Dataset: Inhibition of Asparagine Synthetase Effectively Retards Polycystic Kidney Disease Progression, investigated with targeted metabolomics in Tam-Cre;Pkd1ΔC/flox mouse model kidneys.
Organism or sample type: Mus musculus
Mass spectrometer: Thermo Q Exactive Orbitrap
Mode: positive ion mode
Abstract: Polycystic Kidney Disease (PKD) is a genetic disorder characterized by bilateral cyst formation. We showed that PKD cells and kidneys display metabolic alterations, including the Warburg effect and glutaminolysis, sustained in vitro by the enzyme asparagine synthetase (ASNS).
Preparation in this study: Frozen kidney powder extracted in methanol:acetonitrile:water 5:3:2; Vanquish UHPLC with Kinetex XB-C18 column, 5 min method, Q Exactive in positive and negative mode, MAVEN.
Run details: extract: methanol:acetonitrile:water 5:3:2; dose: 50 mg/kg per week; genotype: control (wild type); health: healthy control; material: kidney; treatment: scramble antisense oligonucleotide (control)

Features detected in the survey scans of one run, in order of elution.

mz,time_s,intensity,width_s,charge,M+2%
288.144,108,6.4e5,1,-,-
440.189,108,5.5e5,1,-,-
280.121,108,5.5e5,1,-,-
202.107,108,5.2e5,1,-,-
158.081,108,5.2e5,2,-,-
519.116,108,4.7e5,1,-,-
525.288,108,4.7e5,1,-,-
490.286,108,4.6e5,1,-,-
503.306,108,4.1e5,1,-,-
449.170,108,3.7e5,1,-,-
156.066,108,3.4e5,1,-,-
246.134,108,3.1e5,1,-,-
166.086,108,2.5e5,1,-,-
192.069,108,2.3e5,1,-,-
401.181,108,2.2e5,2,-,-
296.161,108,2.1e5,1,-,-
268.115,108,2.1e5,1,-,-
269.150,108,2.1e5,1,-,-
338.181,108,2.0e5,1,-,-
309.144,108,1.8e5,2,-,-
258.170,108,1.7e5,2,-,-
331.132,108,1.6e5,2,-,-
281.100,108,1.6e5,1,-,-
311.146,108,1.4e5,3,-,-
142.086,108,1.3e5,2,-,-
199.097,108,1.3e5,6,-,-
227.164,108,1.2e5,2,-,-
187.096,108,1.2e5,6,-,-
359.170,108,1.1e5,2,-,-
251.128,108,1.0e5,1,-,-
83.049,108,9.9e4,1,-,-
137.096,108,8.6e4,3,-,-
564.359,109,1.5e6,1,1,-
276.126,109,1.2e6,1,-,-
608.386,109,1.1e6,1,1,-
134.060,109,8.0e5,1,-,-
254.102,109,7.4e5,1,-,-
431.097,109,5.2e5,1,-,-
155.107,109,4.6e5,2,-,-
569.315,109,4.5e5,1,-,-
